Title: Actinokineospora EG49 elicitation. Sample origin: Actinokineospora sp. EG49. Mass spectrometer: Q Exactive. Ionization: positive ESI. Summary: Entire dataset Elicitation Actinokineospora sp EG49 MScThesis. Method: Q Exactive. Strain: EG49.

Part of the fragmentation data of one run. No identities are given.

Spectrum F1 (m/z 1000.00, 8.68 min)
56.9638	18
63.9965	17
70.0637	100
72.9356	35
77.9970	32
84.0789	20
86.0945	50
87.0021	46
90.9456	29
98.0578	29
98.9819	55
106.9895	16
113.9611	97
120.0779	16

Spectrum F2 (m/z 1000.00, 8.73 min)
56.9638	14
63.9965	13
70.0637	100
72.9356	33
77.9970	28
84.0789	19
86.0945	45
87.0021	45
90.9456	24
98.0578	26
98.9819	50
113.9611	88
120.0780	16
211.1392	13

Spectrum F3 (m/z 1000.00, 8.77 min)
56.9638	16
63.9965	15
70.0637	100
72.9356	34
77.9970	30
84.0789	17
86.0945	51
87.0021	45
90.9456	30
98.0578	29
98.9819	57
106.9895	16
113.9611	88
120.0779	17

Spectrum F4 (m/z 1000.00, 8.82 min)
53.0016	14
56.9640	15
63.9968	14
70.0640	100
72.9359	34
77.9973	32
84.0792	19
86.0948	51
87.0024	52
90.9460	28
98.0582	29
98.9823	58
113.9616	93
120.0784	18

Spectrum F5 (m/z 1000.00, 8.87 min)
53.0016	14
56.9641	15
63.9968	17
70.0640	100
72.9359	32
77.9973	31
84.0792	21
86.0948	54
87.0024	52
90.9460	25
98.0582	26
98.9823	55
106.9899	14
113.9616	94

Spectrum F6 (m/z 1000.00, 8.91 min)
56.9640	15
63.9968	15
70.0640	100
72.9359	31
77.9973	29
84.0792	19
86.0948	55
87.0024	41
90.9460	30
98.0582	28
98.9824	52
106.9899	15
113.9616	88
120.0785	14

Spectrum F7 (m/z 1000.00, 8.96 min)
56.9640	18
63.9967	16
70.0640	100
72.9359	38
77.9973	33
84.0792	24
86.0948	68
87.0024	52
90.9460	29
98.0582	28
98.9823	58
106.9899	16
113.9615	97
120.0784	18

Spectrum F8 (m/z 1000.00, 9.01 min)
56.9641	13
63.9968	14
70.0640	100
72.9359	34
77.9973	31
84.0792	22
86.0949	72
87.0024	47
88.0025	13
90.9460	25
98.0582	23
98.9824	49
113.9616	91
120.0784	13

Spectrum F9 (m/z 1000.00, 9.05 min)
53.0016	15
56.9640	14
57.0691	15
63.9967	15
70.0640	100
72.9359	36
77.9973	31
84.0792	27
86.0948	83
87.0024	51
90.9460	29
98.0582	27
98.9823	58
113.9616	93

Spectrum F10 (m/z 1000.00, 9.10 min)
56.9640	17
57.0691	20
63.9967	17
70.0640	98
72.9358	37
77.9973	34
84.0792	28
86.0948	99
87.0024	55
90.9460	25
98.0582	26
98.9823	59
113.9615	100
120.0784	15

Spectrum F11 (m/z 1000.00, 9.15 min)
53.0016	14
56.9641	14
57.0691	20
63.9968	16
70.0640	88
72.9359	29
77.9973	31
84.0792	21
86.0948	100
87.0024	43
90.9460	27
98.0582	24
98.9824	54
113.9616	89

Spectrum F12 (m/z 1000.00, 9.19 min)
53.0016	15
57.0691	25
70.0640	100
72.9358	27
77.9973	26
84.0792	19
86.0948	92
87.0024	45
90.9459	23
98.0582	27
98.9823	44
113.9616	78
120.0784	17
130.1564	18

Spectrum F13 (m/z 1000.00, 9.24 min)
53.0016	20
57.0692	36
70.0640	94
72.9359	35
77.9973	30
84.0792	21
86.0948	82
87.0024	47
90.9460	31
98.0582	26
98.9823	55
113.9616	100
120.0784	21
130.1565	36

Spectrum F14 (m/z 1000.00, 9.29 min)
53.0016	23
57.0691	54
70.0640	93
72.9358	38
74.0951	23
77.9973	34
86.0948	69
87.0024	51
90.9459	27
98.0582	24
98.9823	59
113.9615	100
130.1565	62
186.2180	29

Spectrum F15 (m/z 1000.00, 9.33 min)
53.0016	25
57.0692	74
70.0640	100
72.9359	36
74.0951	38
77.9973	33
86.0948	63
87.0024	56
90.9460	28
98.0582	27
98.9823	53
113.9616	99
130.1566	85
186.2181	44

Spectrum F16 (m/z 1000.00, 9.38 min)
53.0016	22
57.0691	87
70.0639	65
72.9358	24
74.0951	47
77.9973	22
86.0948	43
87.0024	39
90.9459	18
98.0581	18
98.9823	40
113.9615	70
130.1565	100
186.2180	63

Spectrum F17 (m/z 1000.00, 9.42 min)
53.0016	20
57.0692	80
70.0640	43
72.9358	16
74.0951	45
77.9973	16
84.0792	9
86.0948	30
87.0024	28
90.9459	10
98.9823	25
113.9615	48
130.1565	100
186.2181	62

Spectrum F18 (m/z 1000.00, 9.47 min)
53.0016	18
57.0691	84
70.0639	40
72.9358	13
74.0951	42
77.9973	15
86.0948	33
87.0024	27
90.9459	10
98.0581	10
98.9823	23
113.9615	38
130.1565	100
186.2180	60

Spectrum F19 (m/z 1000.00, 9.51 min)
53.0016	24
57.0692	85
70.0640	54
72.9358	25
74.0951	41
77.9973	22
86.0948	44
87.0024	40
90.9459	16
98.0581	17
98.9823	37
113.9615	62
130.1565	100
186.2180	62

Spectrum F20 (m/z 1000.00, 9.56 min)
53.0016	26
57.0692	70
70.0640	90
72.9359	39
74.0951	34
77.9973	35
84.0792	25
86.0948	62
87.0024	57
98.0582	25
98.9823	55
113.9616	100
130.1565	72
186.2180	42

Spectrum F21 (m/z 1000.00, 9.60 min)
56.9640	16
57.0692	32
70.0640	85
72.9359	38
77.9973	30
84.0792	20
86.0948	54
87.0024	59
90.9460	28
98.0582	23
98.9823	56
113.9615	100
120.0784	19
130.1564	27

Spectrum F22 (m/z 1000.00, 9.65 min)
53.0016	14
56.9640	16
57.0691	16
70.0640	87
72.9359	31
77.9973	34
84.0792	19
86.0948	51
87.0024	51
90.9460	31
98.0582	22
98.9824	55
113.9616	100
120.0784	22

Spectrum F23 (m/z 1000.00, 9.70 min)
56.9640	18
70.0640	83
72.9359	33
77.9973	34
84.0792	20
86.0948	48
87.0024	49
90.9460	33
98.0582	22
98.9823	53
106.9899	13
108.9562	13
113.9615	100
120.0785	29

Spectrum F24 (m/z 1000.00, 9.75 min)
56.9641	17
63.9968	14
70.0640	82
72.9359	33
77.9973	34
84.0792	18
86.0948	45
87.0024	47
90.9460	32
98.0582	22
98.9824	51
106.9899	14
113.9616	100
120.0785	30

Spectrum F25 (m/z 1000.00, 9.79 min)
56.9640	16
70.0640	81
72.9359	35
77.9973	34
84.0792	20
86.0948	47
87.0024	51
88.0025	14
90.9460	29
98.0582	22
98.9823	54
106.9899	14
113.9616	100
120.0785	27

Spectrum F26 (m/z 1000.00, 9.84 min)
56.9640	16
70.0640	75
72.9359	33
77.9973	36
84.0792	19
86.0948	43
87.0024	55
88.0026	14
90.9460	25
98.0582	17
98.9824	46
106.9899	13
113.9616	100
120.0785	27

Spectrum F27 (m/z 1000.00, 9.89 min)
56.9640	18
63.9968	15
70.0640	80
72.9359	33
77.9973	33
84.0792	18
86.0948	52
87.0024	52
90.9460	26
98.0582	17
98.9823	50
106.9899	15
113.9616	100
120.0784	29

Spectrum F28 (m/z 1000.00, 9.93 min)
53.0016	14
56.9640	18
70.0640	86
72.9358	38
77.9973	34
84.0792	21
86.0948	52
87.0024	58
90.9460	31
98.0581	23
98.9823	58
106.9899	17
113.9615	100
120.0784	28

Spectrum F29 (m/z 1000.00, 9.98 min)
56.9641	16
63.9968	14
70.0640	78
72.9359	34
77.9973	35
84.0792	18
86.0949	43
87.0024	52
90.9460	28
98.0582	18
98.9824	48
106.9899	14
113.9616	100
120.0785	17

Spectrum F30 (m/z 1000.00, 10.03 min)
56.9641	19
63.9968	16
70.0640	75
72.9359	36
77.9973	34
84.0792	19
86.0948	41
87.0024	51
90.9460	29
98.0582	22
98.9824	53
106.9899	17
113.9616	100
120.0784	15

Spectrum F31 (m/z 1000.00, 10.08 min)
56.9640	18
63.9968	15
70.0640	91
72.9359	35
77.9973	32
84.0792	18
86.0948	49
87.0024	51
90.9460	29
98.0582	24
98.9823	52
106.9899	16
113.9615	100
120.0784	26

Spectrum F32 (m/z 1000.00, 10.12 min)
56.9641	18
63.9968	14
70.0640	87
72.9359	36
77.9973	30
84.0792	21
86.0948	46
87.0024	52
90.9460	29
98.0582	24
98.9824	57
106.9899	15
113.9616	100
120.0784	19

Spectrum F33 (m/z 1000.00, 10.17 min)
56.9640	17
70.0640	59
72.9359	30
77.9973	36
84.0792	15
86.0948	33
87.0024	52
88.0025	12
90.9460	27
98.0582	14
98.9823	34
106.9899	16
113.9615	100
263.0763	13

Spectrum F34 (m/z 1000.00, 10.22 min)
53.0016	13
56.9640	16
70.0640	83
72.9359	35
77.9973	34
84.0792	19
86.0948	44
87.0024	52
90.9460	30
98.0582	20
98.9823	61
106.9899	15
113.9616	100
263.0763	24

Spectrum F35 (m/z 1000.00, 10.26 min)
56.9640	18
70.0640	87
72.9359	36
77.9973	37
84.0792	21
86.0948	47
87.0024	54
90.9460	28
98.0582	26
98.9823	54
106.9899	15
113.9615	100
120.0784	19
263.0764	40

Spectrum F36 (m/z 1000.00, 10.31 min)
56.9641	17
70.0640	78
72.9359	33
77.9973	33
84.0792	21
86.0948	42
87.0024	53
90.9460	26
98.0582	20
98.9824	49
106.9899	15
113.9616	100
120.0784	14
263.0763	53

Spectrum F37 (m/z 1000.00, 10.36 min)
56.9641	17
63.9968	13
70.0640	76
72.9359	32
77.9973	31
84.0792	20
86.0948	42
87.0024	54
90.9460	26
98.0581	19
98.9823	49
106.9899	13
113.9616	100
263.0764	56

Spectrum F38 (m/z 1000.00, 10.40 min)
56.9641	18
63.9968	13
70.0640	74
72.9359	34
77.9973	36
84.0792	18
86.0948	38
87.0024	52
90.9460	31
98.0582	17
98.9824	52
106.9899	14
113.9616	100
263.0764	36

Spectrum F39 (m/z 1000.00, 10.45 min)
56.9640	17
70.0640	72
72.9359	34
77.9973	34
84.0792	19
86.0948	37
87.0024	56
88.0026	14
90.9460	28
98.0582	18
98.9824	49
106.9899	14
113.9616	100
263.0763	18

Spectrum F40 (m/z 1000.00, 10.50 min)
56.9640	20
70.0640	80
72.9359	34
77.9973	37
84.0792	20
86.0948	42
87.0024	54
90.9460	30
98.0582	18
98.9824	50
106.9899	12
109.0263	13
113.9616	100
120.0784	14

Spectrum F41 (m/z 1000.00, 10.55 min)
56.9641	18
70.0640	86
72.9359	40
77.9973	37
84.0792	20
86.0948	43
87.0025	62
88.0025	14
90.9460	33
98.0582	18
98.9824	60
109.0263	13
113.9616	100
120.0784	16

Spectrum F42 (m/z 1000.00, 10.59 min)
56.9641	18
63.9968	14
70.0640	72
72.9359	33
77.9973	35
84.0792	18
86.0948	37
87.0024	56
90.9460	26
98.0582	19
98.9823	50
106.9899	13
113.9616	100
120.0784	15

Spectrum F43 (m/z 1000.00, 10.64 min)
56.9641	17
63.9968	13
70.0640	69
72.9359	33
77.9973	35
84.0792	18
86.0948	37
87.0024	49
90.9460	29
98.0582	17
98.9824	49
106.9899	15
113.9616	100
120.0784	12

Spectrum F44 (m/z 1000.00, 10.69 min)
56.9640	18
70.0640	68
72.9358	30
77.9973	33
84.0792	20
86.0948	39
87.0024	51
88.0026	14
90.9460	29
98.0582	17
98.9823	51
106.9899	16
113.9615	100
131.9716	13

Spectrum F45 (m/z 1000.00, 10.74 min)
53.0016	13
56.9640	17
70.0640	66
72.9359	31
77.9973	33
84.0792	17
86.0948	38
87.0024	53
88.0026	13
90.9460	32
98.0582	17
98.9823	48
106.9899	13
113.9615	100

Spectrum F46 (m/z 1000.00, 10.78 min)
56.9641	17
70.0640	65
72.9359	32
77.9973	33
84.0792	17
86.0948	37
87.0024	54
88.0026	12
90.9460	28
98.0582	17
98.9824	50
106.9899	13
108.9562	12
113.9616	100

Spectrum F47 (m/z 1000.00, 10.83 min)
56.9641	18
63.9968	14
70.0640	72
72.9359	36
77.9973	30
84.0792	18
86.0948	42
87.0024	50
90.9460	33
91.0525	13
98.0582	18
98.9823	58
106.9899	14
113.9615	100

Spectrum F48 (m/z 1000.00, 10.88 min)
56.9641	18
70.0640	53
72.9359	33
77.9973	36
84.0792	15
84.9581	10
86.0948	32
87.0024	49
90.9460	27
98.0582	12
98.9824	36
106.9899	15
108.9562	11
113.9616	100

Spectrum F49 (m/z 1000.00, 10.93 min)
56.9641	18
63.9968	14
70.0640	66
72.9359	36
77.9973	36
84.0792	19
86.0948	43
87.0024	56
90.9460	30
98.0582	17
98.9823	53
106.9899	15
108.9562	13
113.9615	100

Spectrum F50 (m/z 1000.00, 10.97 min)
53.0016	11
56.9641	18
63.9968	14
70.0640	61
72.9359	31
77.9974	34
84.0792	19
86.0949	34
87.0025	48
90.9460	26
98.0582	13
98.9824	45
106.9899	14
113.9616	100

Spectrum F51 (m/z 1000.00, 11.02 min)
56.9641	18
70.0640	65
72.9359	32
77.9973	36
84.0792	18
86.0948	40
87.0024	54
90.9460	28
91.0525	13
98.0582	15
98.9824	45
106.9899	13
113.9616	100
131.9716	13

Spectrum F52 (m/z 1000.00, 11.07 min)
56.9641	17
63.9968	13
70.0640	59
72.9359	29
77.9974	33
84.0792	17
86.0949	43
87.0025	48
90.9461	30
91.0525	13
98.0582	14
98.9824	46
106.9899	14
113.9616	100

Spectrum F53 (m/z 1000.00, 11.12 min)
56.9641	16
70.0640	64
72.9359	34
77.9973	33
84.0792	22
86.0948	48
87.0024	58
90.9460	26
91.0525	16
98.0582	14
98.9824	52
106.9899	15
108.9562	14
113.9616	100

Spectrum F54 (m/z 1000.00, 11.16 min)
56.9641	17
70.0640	59
72.9359	31
77.9973	34
84.0792	20
86.0949	55
87.0025	50
90.9461	27
91.0526	27
98.0582	15
98.9824	47
106.9899	13
113.9616	100
131.9716	11

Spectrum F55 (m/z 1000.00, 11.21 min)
56.9641	17
70.0640	62
72.9359	32
77.9973	35
84.0792	28
86.0948	82
87.0024	50
88.0025	13
90.9460	25
91.0525	49
98.0582	17
98.9823	50
106.9899	15
113.9615	100

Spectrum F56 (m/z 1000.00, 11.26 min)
56.9641	14
70.0640	47
72.9359	23
77.9973	26
84.0792	29
86.0948	100
87.0024	39
90.9460	19
91.0526	69
98.0582	11
98.9823	36
106.9899	10
113.9616	75
233.1603	19

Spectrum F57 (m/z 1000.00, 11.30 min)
56.9641	9
70.0640	28
72.9359	17
77.9973	18
84.0793	24
86.0948	100
87.0024	28
90.9460	13
91.0526	80
98.0581	5
98.9823	18
106.9899	6
113.9616	51
233.1604	21

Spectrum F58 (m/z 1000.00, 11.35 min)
56.9640	5
70.0639	18
72.9358	11
77.9973	11
84.0792	24
86.0948	100
87.0023	19
87.0981	5
90.9459	6
91.0525	82
98.9823	14
106.9898	4
113.9615	30
233.1602	32

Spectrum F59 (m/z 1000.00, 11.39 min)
70.0640	10
72.9358	6
77.9973	7
84.0792	23
86.0948	100
87.0024	11
87.0981	4
91.0525	86
92.0558	5
98.9823	8
113.9615	16
233.1603	32
234.1636	3

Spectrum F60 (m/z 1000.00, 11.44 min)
70.0639	5
77.9973	4
84.0792	22
86.0948	100
87.0023	5
87.0981	4
91.0525	83
92.0557	4
98.9822	4
113.9615	9
233.1602	33
234.1635	4
